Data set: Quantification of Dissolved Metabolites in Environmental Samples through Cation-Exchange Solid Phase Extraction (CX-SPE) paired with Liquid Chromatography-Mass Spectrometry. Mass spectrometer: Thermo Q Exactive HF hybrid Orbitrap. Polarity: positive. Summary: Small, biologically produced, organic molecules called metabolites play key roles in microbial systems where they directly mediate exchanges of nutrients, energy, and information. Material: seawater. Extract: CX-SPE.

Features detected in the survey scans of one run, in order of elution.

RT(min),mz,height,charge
1.65,216.159,2.6e4,-
1.65,86.097,2.6e4,-
1.65,224.201,2.4e4,-
1.65,149.096,2.3e4,-
1.65,286.201,2.2e4,-
1.67,173.081,6.0e4,-
1.67,264.069,5.3e4,-
1.67,169.086,4.2e4,-
1.67,232.170,4.0e4,-
1.67,188.128,3.5e4,-
1.67,306.170,2.6e4,-
1.68,105.034,5.6e4,-
1.68,95.050,4.5e4,-
1.68,181.122,4.3e4,-
1.68,171.102,3.6e4,-
1.68,133.101,3.1e4,-
1.68,272.186,3.0e4,-
1.70,318.170,5.8e4,-
1.70,211.133,5.1e4,-
1.70,227.128,5.1e4,-
1.70,205.122,4.9e4,-
1.70,203.107,3.6e4,-
1.70,79.042,3.3e4,-
1.70,131.107,3.3e4,-
1.70,111.044,2.7e4,-
1.71,288.228,7.3e4,-
1.71,83.086,6.7e4,-
1.71,211.097,6.5e4,-
1.71,115.076,4.3e4,-
1.71,121.101,3.7e4,-
1.71,125.096,3.3e4,-
1.71,274.201,3.3e4,-
1.71,262.165,3.2e4,-
1.71,197.100,2.8e4,-
1.73,191.107,6.9e4,-
1.73,123.081,6.8e4,-
1.73,209.154,6.4e4,-
1.73,342.080,6.3e4,-
1.73,227.164,5.9e4,-
1.73,169.122,4.8e4,-
1.73,210.185,3.6e4,-
1.73,105.070,3.4e4,-
1.73,238.123,3.1e4,-
1.73,193.122,3.0e4,-
1.73,93.070,2.9e4,-
1.73,93.034,2.7e4,-
1.73,131.163,2.7e4,-
1.73,136.112,2.6e4,-
1.73,81.070,2.4e4,-
1.75,191.128,7.4e4,-
1.75,164.107,6.6e4,-
1.75,223.154,3.9e4,-
1.75,240.196,3.8e4,-
1.75,208.154,3.7e4,-
1.75,234.149,3.6e4,-
1.75,246.149,3.4e4,-
1.75,248.165,3.3e4,-
1.75,266.174,3.3e4,-
1.75,151.112,3.1e4,-
1.75,294.206,3.0e4,-
1.75,227.139,3.0e4,-
1.75,288.159,2.7e4,-
1.75,135.117,2.5e4,-
1.76,89.071,8.1e4,-
1.76,95.086,7.8e4,-
1.76,286.249,6.4e4,-
1.76,204.102,5.6e4,-
1.76,289.249,4.6e4,-
1.76,123.117,4.5e4,-
1.76,382.441,4.3e4,-
1.76,111.081,4.1e4,-
1.76,189.091,4.1e4,-
1.76,218.117,3.9e4,-
1.76,201.091,3.8e4,-
1.76,177.128,3.8e4,-
1.76,189.114,3.5e4,-
1.76,250.144,3.5e4,-
1.76,137.096,3.4e4,-
1.76,332.186,3.3e4,-
1.76,161.096,3.2e4,-
1.76,84.045,3.0e4,-
1.76,282.206,2.5e4,-
1.78,155.107,8.3e4,-
1.78,253.086,4.8e4,-
1.78,237.169,4.8e4,-
1.78,208.170,4.7e4,-
1.78,248.128,4.3e4,-
1.78,232.133,3.5e4,-
1.78,197.117,3.4e4,-
1.78,275.277,3.3e4,-
1.78,264.160,3.2e4,-
1.78,216.138,3.1e4,-
1.78,167.093,2.9e4,-
1.79,262.144,5.2e4,-
1.79,230.186,4.7e4,-
1.79,172.146,4.2e4,-
1.79,353.207,3.6e4,-
1.79,141.091,3.5e4,-
1.79,274.144,3.1e4,-
1.79,178.058,2.6e4,-
1.81,154.123,8.7e4,-
1.81,117.091,8.1e4,-
1.81,252.207,6.6e4,-
1.81,244.133,6.4e4,-
1.81,221.074,5.0e4,-
1.81,186.222,3.9e4,-
1.81,229.144,3.7e4,-
1.81,300.169,3.6e4,-
1.81,316.154,2.9e4,-
1.81,170.154,2.9e4,-
1.81,475.297,2.4e4,-
1.82,367.332,6.5e4,-
1.82,209.100,6.1e4,-
1.82,204.138,6.0e4,-
1.82,207.149,4.9e4,-
1.82,220.133,4.7e4,-
1.82,247.154,4.5e4,-
1.82,168.065,4.0e4,-
1.82,371.229,3.6e4,-
1.82,102.067,3.5e4,-
1.82,331.202,3.4e4,-
1.82,252.159,2.9e4,-
1.82,131.163,2.9e4,-
1.84,176.107,8.9e4,-
1.84,159.149,4.3e4,-
1.84,234.112,3.5e4,-
1.84,210.092,3.2e4,-
1.84,260.164,2.8e4,-
1.84,117.066,2.7e4,-
1.84,277.155,2.6e4,-
1.86,238.180,5.0e4,-
1.86,139.112,4.6e4,-
1.86,202.123,4.5e4,-
1.86,412.390,4.0e4,-
1.86,148.112,3.7e4,-
1.86,484.058,2.7e4,-
1.86,297.049,2.6e4,-
1.86,411.260,2.5e4,-
1.87,230.118,4.4e4,-
1.87,152.128,4.2e4,-
1.87,108.081,3.7e4,-
1.87,274.212,2.9e4,-
1.89,182.139,8.6e4,-
1.89,149.096,7.2e4,-
1.89,286.157,5.6e4,-
1.89,302.196,4.6e4,-
1.89,156.081,4.2e4,-
1.89,467.148,2.6e4,-
1.89,126.086,2.5e4,-
1.90,212.164,8.4e4,-
1.90,144.081,7.0e4,-
1.90,327.201,6.8e4,-
1.90,134.090,6.7e4,-
1.90,200.164,6.6e4,-
1.90,206.118,5.5e4,-
1.90,216.102,4.8e4,-
1.90,196.133,4.7e4,-
1.90,145.134,4.2e4,-
1.90,103.076,3.4e4,-
1.90,214.180,3.3e4,-
1.90,175.075,3.2e4,-
1.90,123.055,2.5e4,-
1.90,512.503,2.4e4,-
1.92,133.084,3.6e4,-
1.92,371.092,3.1e4,-
1.93,193.134,8.7e4,-
1.93,180.138,7.4e4,-
1.93,190.050,7.4e4,-
1.93,222.113,5.4e4,-
1.93,121.029,4.2e4,-
1.93,61.048,2.6e4,-
1.95,348.134,7.4e4,-
1.95,190.123,6.2e4,-
1.95,125.060,6.0e4,-
1.95,187.144,5.6e4,-
1.95,202.086,4.7e4,-
1.95,275.991,4.7e4,-
1.95,174.149,4.3e4,-
1.95,236.128,3.6e4,-
1.95,590.064,3.3e4,-
1.95,216.095,3.1e4,-
1.95,299.161,3.1e4,-
1.95,229.032,3.0e4,-
1.95,449.337,2.8e4,-
1.95,114.066,2.6e4,-
1.95,265.155,2.6e4,-
1.95,226.053,2.3e4,-
1.97,343.296,7.8e4,-
1.97,667.161,5.2e4,-
1.97,131.118,4.2e4,-
1.97,302.139,3.9e4,-
1.97,302.305,3.8e4,-
1.97,115.123,2.7e4,-
1.97,236.081,2.5e4,-
1.97,229.155,2.4e4,-
1.97,224.165,2.3e4,-
1.97,410.183,2.2e4,-
1.98,143.107,6.0e4,-
1.98,210.149,4.6e4,-
2.00,130.065,5.6e4,-
